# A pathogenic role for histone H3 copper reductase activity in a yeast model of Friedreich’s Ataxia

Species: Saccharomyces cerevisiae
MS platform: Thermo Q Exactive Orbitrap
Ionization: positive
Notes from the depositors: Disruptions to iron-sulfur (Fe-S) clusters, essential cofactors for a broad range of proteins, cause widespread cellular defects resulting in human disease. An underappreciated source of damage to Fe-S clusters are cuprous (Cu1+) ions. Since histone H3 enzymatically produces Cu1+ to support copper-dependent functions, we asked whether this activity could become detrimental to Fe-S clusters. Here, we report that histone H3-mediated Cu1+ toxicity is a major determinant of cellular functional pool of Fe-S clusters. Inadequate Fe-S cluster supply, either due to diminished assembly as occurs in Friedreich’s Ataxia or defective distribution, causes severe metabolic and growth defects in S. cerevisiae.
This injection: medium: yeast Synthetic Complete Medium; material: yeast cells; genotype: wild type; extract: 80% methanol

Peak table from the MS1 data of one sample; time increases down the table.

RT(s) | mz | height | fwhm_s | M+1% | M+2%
319 | 385.255 | 8.8e5 | 20 | 22 | -
319 | 332.323 | 8.7e5 | 116 | - | -
319 | 397.208 | 8.3e5 | 23 | - | -
319 | 148.060 | 7.4e5 | 14 | - | -
319 | 454.302 | 6.9e5 | 31 | 26 | -
319 | 227.655 | 6.9e5 | 25 | 25 | -
319 | 357.249 | 5.8e5 | 31 | - | -
319 | 193.131 | 5.6e5 | 23 | 19 | -
319 | 302.182 | 4.9e5 | 23 | - | -
319 | 389.250 | 4.2e5 | 34 | - | -
319 | 70.065 | 4.1e5 | 28 | - | -
319 | 176.038 | 3.9e5 | 14 | - | -
319 | 361.072 | 3.8e5 | 20 | - | -
319 | 512.173 | 3.7e5 | 12 | - | -
319 | 421.174 | 3.6e5 | 23 | - | -
319 | 230.113 | 3.6e5 | 31 | - | -
319 | 247.173 | 3.5e5 | 20 | - | -
319 | 250.645 | 3.2e5 | 20 | - | -
319 | 199.063 | 3.0e5 | 17 | - | -
319 | 504.208 | 2.5e5 | 17 | - | -
319 | 474.267 | 2.5e5 | 26 | - | -
319 | 228.111 | 2.2e5 | 17 | - | -
319 | 409.172 | 2.0e5 | 25 | - | -
319 | 167.093 | 1.8e5 | 39 | - | -
319 | 328.169 | 1.8e5 | 25 | - | -
319 | 340.161 | 1.7e5 | 14 | - | -
319 | 402.188 | 1.6e5 | 17 | - | -
319 | 271.148 | 1.5e5 | 23 | - | -
319 | 146.980 | 1.4e5 | 28 | - | -
319 | 319.160 | 1.4e5 | 31 | - | -
319 | 212.129 | 1.3e5 | 23 | - | -
319 | 569.292 | 1.2e5 | 14 | - | -
319 | 168.066 | 1.2e5 | 28 | - | -
319 | 373.164 | 1.1e5 | 11 | - | -
319 | 269.124 | 1.1e5 | 11 | - | -
319 | 199.101 | 9.9e4 | 12 | - | -
319 | 169.097 | 9.3e4 | 14 | - | -
319 | 521.263 | 8.6e4 | 14 | - | -
319 | 500.264 | 7.3e4 | 17 | - | -
322 | 214.091 | 1.3e6 | 62 | 8 | -
322 | 275.123 | 1.2e6 | 20 | 10 | -
322 | 114.055 | 1.1e6 | 17 | - | -
322 | 320.163 | 6.4e5 | 23 | - | -
322 | 201.087 | 6.0e5 | 25 | - | -
322 | 444.281 | 4.7e5 | 48 | - | -
322 | 331.233 | 4.4e5 | 23 | - | -
322 | 376.161 | 3.9e5 | 26 | 39 | 29
322 | 144.982 | 3.4e5 | 31 | - | -
322 | 234.077 | 3.3e5 | 20 | - | -
322 | 236.647 | 3.0e5 | 20 | - | -
322 | 416.141 | 3.0e5 | 88 | - | -
322 | 358.196 | 2.8e5 | 42 | - | -
322 | 274.176 | 2.7e5 | 23 | - | -
322 | 279.091 | 2.6e5 | 26 | - | -
322 | 204.086 | 2.3e5 | 17 | - | -
322 | 156.065 | 2.2e5 | 28 | - | -
322 | 204.106 | 2.0e5 | 17 | - | -
322 | 184.108 | 1.9e5 | 17 | - | -
322 | 239.139 | 1.9e5 | 37 | - | -
322 | 123.055 | 1.7e5 | 39 | - | -
322 | 88.076 | 1.6e5 | 56 | - | -
322 | 315.157 | 1.5e5 | 14 | - | -
322 | 383.217 | 1.3e5 | 23 | - | -
322 | 272.171 | 1.2e5 | 20 | - | -
322 | 423.183 | 1.1e5 | 23 | - | -
322 | 261.661 | 1.1e5 | 20 | - | -
322 | 390.187 | 9.4e4 | 17 | - | -
325 | 244.129 | 1.3e6 | 42 | 12 | -
325 | 438.234 | 9.2e5 | 23 | 22 | -
325 | 259.176 | 9.0e5 | 17 | - | -
325 | 367.143 | 8.2e5 | 26 | 20 | -
325 | 274.139 | 7.7e5 | 31 | 12 | -
325 | 251.114 | 7.6e5 | 17 | - | -
325 | 357.176 | 6.7e5 | 23 | - | -
325 | 442.276 | 5.9e5 | 20 | 26 | -
325 | 337.160 | 4.4e5 | 34 | - | -
325 | 455.180 | 4.1e5 | 14 | - | -
325 | 428.204 | 3.5e5 | 14 | - | -
325 | 221.642 | 3.3e5 | 17 | 26 | -
325 | 257.113 | 3.3e5 | 28 | - | -
325 | 269.113 | 3.0e5 | 26 | - | -
325 | 222.097 | 2.9e5 | 20 | - | -
325 | 302.243 | 2.7e5 | 20 | - | -
325 | 257.652 | 2.1e5 | 26 | - | -
325 | 226.155 | 2.0e5 | 12 | - | -
325 | 250.636 | 1.7e5 | 23 | - | -
325 | 194.117 | 1.7e5 | 34 | - | -
325 | 179.128 | 1.7e5 | 20 | - | -
325 | 277.140 | 1.6e5 | 17 | - | -
325 | 278.613 | 1.4e5 | 11 | - | -
325 | 257.161 | 1.2e5 | 11 | - | -
325 | 151.626 | 1.1e5 | 11 | - | -
325 | 366.105 | 9.7e4 | 14 | - | -
328 | 270.144 | 1.1e6 | 39 | - | -
328 | 112.076 | 1.0e6 | 9 | - | -
328 | 139.050 | 6.5e5 | 14 | - | -
328 | 166.107 | 6.3e5 | 14 | - | -
328 | 321.111 | 6.0e5 | 20 | - | -
328 | 192.032 | 5.4e5 | 20 | - | -
328 | 221.092 | 4.9e5 | 17 | - | -
328 | 148.097 | 4.4e5 | 23 | - | -
328 | 187.037 | 3.7e5 | 17 | - | -
328 | 184.072 | 3.6e5 | 17 | - | -
328 | 141.066 | 2.8e5 | 14 | - | -
328 | 428.242 | 2.8e5 | 12 | - | -
328 | 193.118 | 2.7e5 | 11 | - | -
328 | 472.289 | 2.6e5 | 23 | - | -
328 | 148.043 | 2.4e5 | 39 | - | -
328 | 432.199 | 2.3e5 | 12 | - | -
328 | 336.155 | 2.0e5 | 26 | - | -
328 | 122.071 | 2.0e5 | 70 | - | -
328 | 157.084 | 1.8e5 | 11 | - | -
328 | 144.048 | 1.6e5 | 48 | - | -
328 | 132.065 | 1.3e5 | 39 | - | -
328 | 162.021 | 1.2e5 | 14 | - | -
328 | 358.171 | 1.1e5 | 14 | - | -
328 | 285.127 | 1.1e5 | 25 | - | -
328 | 146.027 | 1.0e5 | 28 | - | -
328 | 167.081 | 1.0e5 | 17 | - | -
331 | 276.119 | 1.2e6 | 23 | 10 | -
331 | 111.056 | 1.1e6 | 17 | - | -
331 | 414.270 | 6.0e5 | 23 | 21 | -
331 | 378.132 | 5.9e5 | 31 | - | -
331 | 398.203 | 5.6e5 | 17 | - | -
331 | 90.092 | 4.2e5 | 11 | - | -
331 | 158.058 | 2.7e5 | 14 | - | -
331 | 367.171 | 2.0e5 | 48 | - | -
331 | 174.112 | 1.9e5 | 17 | - | -
331 | 278.134 | 1.4e5 | 37 | - | -
331 | 503.282 | 1.4e5 | 17 | - | -
331 | 83.061 | 1.2e5 | 53 | - | -
331 | 248.124 | 1.2e5 | 23 | - | -
334 | 361.244 | 5.9e5 | 39 | - | -
334 | 392.202 | 4.3e5 | 20 | - | -
334 | 445.228 | 2.2e5 | 20 | - | -
334 | 393.197 | 2.2e5 | 19 | - | -
334 | 246.181 | 2.1e5 | 11 | - | -
334 | 129.102 | 1.8e5 | 20 | - | -
334 | 175.047 | 1.4e5 | 14 | - | -
334 | 440.115 | 1.2e5 | 11 | - | -
334 | 350.181 | 1.1e5 | 11 | - | -
336 | 276.137 | 1.1e6 | 28 | - | -
336 | 201.052 | 8.7e5 | 20 | - | -
336 | 118.051 | 7.4e5 | 14 | - | -
336 | 235.092 | 7.3e5 | 20 | - | -
336 | 113.108 | 4.0e5 | 14 | - | -
336 | 74.023 | 3.8e5 | 11 | - | -
336 | 329.174 | 3.4e5 | 20 | - | -
336 | 249.494 | 3.3e5 | 28 | - | -
336 | 296.124 | 2.6e5 | 34 | - | -
339 | 387.179 | 1.3e6 | 22 | 16 | -
339 | 118.072 | 1.3e6 | 23 | - | -
339 | 176.060 | 1.3e6 | 20 | - | -
339 | 176.123 | 1.2e6 | 14 | - | -
339 | 118.100 | 1.1e6 | 14 | - | -
339 | 176.075 | 1.0e6 | 20 | - | -
339 | 198.074 | 6.7e5 | 25 | - | -
339 | 118.092 | 5.0e5 | 14 | - | -
339 | 231.170 | 4.6e5 | 14 | - | -
339 | 318.131 | 4.4e5 | 14 | - | -
339 | 118.069 | 4.1e5 | 11 | - | -
339 | 102.055 | 4.1e5 | 17 | - | -
339 | 245.077 | 3.9e5 | 22 | - | -
339 | 118.103 | 3.8e5 | 14 | - | -
339 | 352.170 | 3.6e5 | 14 | - | -
339 | 234.145 | 3.6e5 | 25 | - | -
339 | 242.113 | 3.2e5 | 25 | - | -
339 | 118.079 | 3.2e5 | 14 | - | -
339 | 424.218 | 2.4e5 | 17 | - | -
339 | 175.133 | 1.6e5 | 14 | - | -
339 | 275.069 | 1.3e5 | 11 | - | -
342 | 176.150 | 1.0e6 | 14 | - | -
342 | 345.224 | 9.4e5 | 20 | - | -
342 | 295.128 | 7.3e5 | 25 | 26 | -
342 | 159.113 | 6.6e5 | 20 | - | -
342 | 278.123 | 3.9e5 | 19 | - | -
342 | 327.140 | 3.6e5 | 11 | - | -
342 | 158.045 | 3.2e5 | 20 | - | -
342 | 419.213 | 2.9e5 | 17 | - | -
342 | 314.145 | 2.5e5 | 36 | - | -
342 | 389.212 | 2.4e5 | 17 | - | -
342 | 427.229 | 2.1e5 | 25 | - | -
342 | 388.207 | 2.0e5 | 23 | - | -
342 | 307.095 | 1.7e5 | 20 | - | -
342 | 285.609 | 1.6e5 | 14 | - | -
342 | 144.605 | 1.1e5 | 20 | - | -
345 | 175.072 | 1.1e6 | 17 | - | -
345 | 203.102 | 1.0e6 | 25 | - | -
345 | 332.192 | 1.0e6 | 20 | - | -
345 | 435.281 | 6.7e5 | 17 | - | -
345 | 118.081 | 5.5e5 | 20 | - | -
345 | 84.044 | 4.7e5 | 20 | - | -
345 | 238.074 | 4.0e5 | 14 | - | -
345 | 411.246 | 3.8e5 | 17 | - | -
345 | 471.284 | 2.5e5 | 28 | - | -
345 | 361.171 | 1.4e5 | 34 | - | -
347 | 176.078 | 1.3e6 | 20 | - | -
347 | 176.070 | 1.3e6 | 17 | - | -
347 | 104.071 | 1.2e6 | 22 | - | -
347 | 189.093 | 1.1e6 | 14 | - | -
347 | 161.092 | 1.1e6 | 19 | - | -
347 | 176.104 | 1.1e6 | 23 | - | -
347 | 213.134 | 2.4e5 | 37 | - | -
347 | 166.072 | 2.4e5 | 17 | - | -
347 | 425.261 | 1.4e5 | 17 | - | -
347 | 289.199 | 1.4e5 | 23 | - | -
350 | 340.172 | 4.9e5 | 11 | - | -
350 | 300.155 | 2.8e5 | 14 | - | -
350 | 127.050 | 2.7e5 | 11 | - | -
350 | 310.151 | 2.0e5 | 31 | - | -
353 | 281.113 | 3.3e5 | 31 | - | -
353 | 371.239 | 1.9e5 | 25 | - | -
353 | 224.014 | 1.8e5 | 20 | - | -
353 | 267.120 | 1.7e5 | 11 | - | -
356 | 115.970 | 8.4e5 | 11 | - | -
356 | 157.097 | 8.1e5 | 56 | - | -
356 | 116.170 | 7.8e5 | 20 | - | -
356 | 288.155 | 4.6e5 | 14 | - | -
356 | 116.048 | 4.5e5 | 14 | - | -
356 | 245.124 | 3.3e5 | 31 | - | -
356 | 406.229 | 2.8e5 | 17 | - | -
356 | 401.238 | 2.4e5 | 14 | - | -
359 | 189.112 | 1.4e6 | 20 | - | -
359 | 399.221 | 1.1e6 | 20 | 24 | 32
359 | 182.091 | 9.2e5 | 28 | - | -
359 | 400.210 | 8.8e5 | 25 | 42 | -
359 | 218.113 | 8.6e5 | 28 | - | -
359 | 395.410 | 2.5e5 | 31 | - | -
361 | 143.118 | 1.2e6 | 22 | - | -
361 | 84.081 | 8.7e5 | 20 | - | -
361 | 227.079 | 4.7e5 | 28 | - | -
361 | 428.260 | 3.8e5 | 20 | - | -
361 | 457.111 | 3.6e5 | 20 | - | -
361 | 147.113 | 3.0e5 | 20 | - | -
361 | 84.080 | 2.6e5 | 36 | - | -
361 | 362.191 | 2.1e5 | 42 | - | -
361 | 397.255 | 2.0e5 | 37 | - | -
361 | 432.244 | 1.4e5 | 25 | - | -
364 | 116.035 | 1.3e6 | 11 | - | -
364 | 189.135 | 8.8e5 | 26 | - | -
364 | 84.081 | 5.8e5 | 31 | - | -
364 | 472.214 | 3.9e5 | 14 | - | -
364 | 384.187 | 2.8e5 | 34 | - | -
364 | 399.162 | 1.8e5 | 11 | - | -
364 | 498.280 | 1.6e5 | 23 | - | -
364 | 441.245 | 1.5e5 | 14 | - | -
367 | 253.129 | 1.5e6 | 20 | - | -
367 | 272.196 | 1.2e6 | 14 | - | -
367 | 214.101 | 4.9e5 | 20 | - | -
367 | 189.105 | 4.8e5 | 26 | - | -
367 | 182.071 | 3.6e5 | 17 | - | -
367 | 436.239 | 1.5e5 | 12 | - | -
370 | 284.098 | 1.2e6 | 23 | - | -
370 | 317.218 | 1.1e6 | 37 | 17 | -
370 | 361.207 | 8.9e5 | 17 | - | -
370 | 182.092 | 8.8e5 | 12 | - | -
370 | 294.181 | 3.9e5 | 20 | - | -
370 | 117.108 | 3.7e5 | 26 | - | -
370 | 348.176 | 3.3e5 | 60 | - | -
373 | 225.087 | 1.4e6 | 17 | - | -
373 | 123.044 | 1.3e6 | 14 | - | -
373 | 147.044 | 9.0e5 | 14 | - | -
373 | 119.049 | 8.3e5 | 17 | - | -
373 | 400.255 | 6.7e5 | 17 | - | -
373 | 275.134 | 5.4e5 | 23 | - | -
373 | 183.078 | 4.1e5 | 14 | - | -
373 | 481.192 | 1.8e5 | 20 | - | -
373 | 485.282 | 1.3e5 | 12 | - | -
376 | 374.239 | 1.1e6 | 23 | - | -
376 | 116.107 | 1.0e6 | 31 | - | -
376 | 322.187 | 8.7e5 | 17 | 17 | -
376 | 224.058 | 8.0e5 | 12 | - | -
376 | 289.206 | 7.8e5 | 17 | - | -
376 | 274.139 | 6.2e5 | 14 | - | -
376 | 375.234 | 6.1e5 | 14 | - | -
376 | 228.098 | 5.8e5 | 14 | - | -
376 | 306.159 | 5.2e5 | 14 | - | -
376 | 388.255 | 4.6e5 | 14 | - | -
376 | 436.181 | 4.6e5 | 12 | - | -
376 | 402.245 | 3.6e5 | 31 | - | -
376 | 223.107 | 1.7e5 | 9 | - | -
376 | 418.229 | 1.6e5 | 14 | - | -
379 | 278.153 | 6.0e5 | 14 | - | -
379 | 427.229 | 4.3e5 | 20 | 45 | -
379 | 256.190 | 4.2e5 | 18 | - | -
379 | 403.230 | 4.1e5 | 35 | - | -
379 | 393.168 | 4.1e5 | 12 | - | -
379 | 256.128 | 3.1e5 | 20 | - | -
379 | 458.260 | 2.7e5 | 17 | 45 | -
379 | 144.065 | 2.7e5 | 58 | - | -
379 | 163.079 | 2.1e5 | 29 | - | -
379 | 351.184 | 1.9e5 | 32 | - | -
379 | 472.232 | 1.4e5 | 12 | - | -
379 | 418.185 | 1.3e5 | 17 | - | -
379 | 454.196 | 1.3e5 | 17 | - | -
379 | 391.218 | 1.2e5 | 20 | - | -
379 | 389.202 | 1.1e5 | 23 | - | -
379 | 252.108 | 1.0e5 | 14 | - | -
379 | 472.275 | 9.7e4 | 12 | - | -
382 | 162.112 | 1.2e6 | 20 | - | -
382 | 279.101 | 1.0e6 | 18 | 9 | -
382 | 389.166 | 9.3e5 | 14 | - | -
382 | 222.097 | 4.6e5 | 18 | - | -
382 | 257.079 | 3.6e5 | 18 | - | -
382 | 133.049 | 3.3e5 | 18 | - | -
382 | 354.169 | 2.9e5 | 14 | - | -
382 | 288.111 | 2.2e5 | 14 | - | -
382 | 174.076 | 2.2e5 | 20 | - | -
382 | 383.165 | 2.1e5 | 20 | - | -
382 | 310.151 | 2.0e5 | 11 | - | -
382 | 341.156 | 1.9e5 | 32 | - | -
382 | 224.113 | 1.8e5 | 11 | - | -
382 | 234.116 | 1.5e5 | 12 | - | -
382 | 202.180 | 1.4e5 | 43 | - | -
382 | 160.133 | 1.4e5 | 18 | - | -
382 | 371.167 | 1.2e5 | 37 | - | -
382 | 213.134 | 1.2e5 | 20 | - | -
382 | 305.145 | 1.1e5 | 32 | - | -
382 | 277.150 | 1.1e5 | 20 | - | -
382 | 268.176 | 9.8e4 | 11 | - | -
382 | 73.028 | 8.4e4 | 11 | - | -
382 | 86.097 | 8.4e4 | 26 | - | -
384 | 331.099 | 1.3e6 | 12 | - | -
384 | 149.027 | 1.2e6 | 14 | - | -
384 | 148.043 | 1.1e6 | 17 | - | -
384 | 161.092 | 1.0e6 | 20 | - | -
384 | 377.140 | 9.9e5 | 14 | - | -
384 | 146.117 | 9.1e5 | 20 | - | -
384 | 255.107 | 7.3e5 | 32 | - | -
384 | 361.198 | 6.0e5 | 20 | 20 | -
384 | 246.145 | 5.1e5 | 14 | - | -
384 | 247.173 | 4.8e5 | 26 | 28 | -
384 | 293.080 | 4.7e5 | 14 | - | -
384 | 333.191 | 4.7e5 | 20 | - | -
384 | 188.035 | 4.5e5 | 17 | - | -
384 | 167.053 | 3.9e5 | 14 | - | -
384 | 256.037 | 3.9e5 | 20 | - | -
384 | 198.089 | 3.5e5 | 14 | - | -
384 | 323.127 | 3.5e5 | 17 | - | -
384 | 144.982 | 3.2e5 | 43 | - | -
384 | 256.136 | 3.1e5 | 18 | - | -
384 | 380.148 | 2.6e5 | 14 | - | -
384 | 163.053 | 2.3e5 | 43 | - | -
384 | 361.117 | 2.0e5 | 14 | - | -
384 | 271.084 | 1.9e5 | 11 | - | -
384 | 256.024 | 1.7e5 | 14 | - | -
384 | 226.118 | 1.6e5 | 40 | - | -
384 | 243.145 | 1.5e5 | 11 | - | -
384 | 414.190 | 1.4e5 | 14 | - | -
384 | 291.100 | 1.4e5 | 11 | - | -
384 | 325.132 | 1.2e5 | 43 | - | -
384 | 353.155 | 1.0e5 | 14 | - | -
384 | 200.128 | 9.1e4 | 12 | - | -
387 | 318.177 | 9.5e5 | 17 | 14 | -
387 | 163.042 | 8.1e5 | 17 | - | -
387 | 596.216 | 7.9e5 | 17 | 30 | -
387 | 411.227 | 7.3e5 | 12 | 27 | 14
387 | 277.139 | 4.6e5 | 17 | - | -
387 | 166.060 | 3.5e5 | 14 | - | -
387 | 275.184 | 3.4e5 | 17 | - | -
387 | 485.274 | 3.1e5 | 14 | - | -
387 | 206.127 | 2.6e5 | 20 | - | -
387 | 165.995 | 2.4e5 | 14 | - | -
387 | 166.077 | 2.4e5 | 14 | - | -
387 | 166.110 | 2.2e5 | 12 | - | -
387 | 136.062 | 2.2e5 | 43 | - | -
387 | 72.081 | 1.5e5 | 29 | - | -
387 | 144.102 | 1.5e5 | 38 | - | -
387 | 285.128 | 1.3e5 | 17 | - | -
387 | 450.163 | 1.3e5 | 49 | - | -
387 | 90.055 | 1.2e5 | 14 | - | -
387 | 286.092 | 9.7e4 | 12 | - | -
387 | 198.097 | 9.4e4 | 14 | - | -
387 | 283.071 | 7.3e4 | 23 | - | -
390 | 375.223 | 1.1e6 | 23 | 15 | -
390 | 290.171 | 1.0e6 | 17 | 12 | -
390 | 187.108 | 9.9e5 | 17 | - | -
390 | 457.268 | 8.9e5 | 17 | 23 | -
390 | 231.145 | 8.4e5 | 23 | 10 | -
390 | 175.108 | 7.8e5 | 20 | - | -
390 | 419.177 | 7.6e5 | 17 | - | -
390 | 344.181 | 5.9e5 | 26 | 15 | -
390 | 357.129 | 3.8e5 | 17 | - | -
390 | 358.171 | 3.5e5 | 15 | - | -
390 | 315.158 | 2.5e5 | 23 | - | -
390 | 161.055 | 1.9e5 | 14 | - | -
390 | 400.243 | 1.9e5 | 75 | - | -
390 | 419.213 | 1.7e5 | 20 | - | -
390 | 194.117 | 1.7e5 | 52 | - | -
390 | 145.032 | 1.6e5 | 17 | - | -
390 | 239.139 | 1.6e5 | 46 | - | -
390 | 147.113 | 1.6e5 | 20 | - | -
390 | 198.076 | 1.5e5 | 20 | - | -
390 | 123.078 | 1.4e5 | 66 | - | -
390 | 289.085 | 1.1e5 | 32 | - | -
390 | 450.414 | 1.1e5 | 23 | - | -
390 | 202.119 | 1.1e5 | 15 | - | -
390 | 383.217 | 1.1e5 | 43 | - | -
390 | 386.239 | 1.1e5 | 20 | - | -
390 | 163.060 | 1.0e5 | 15 | - | -
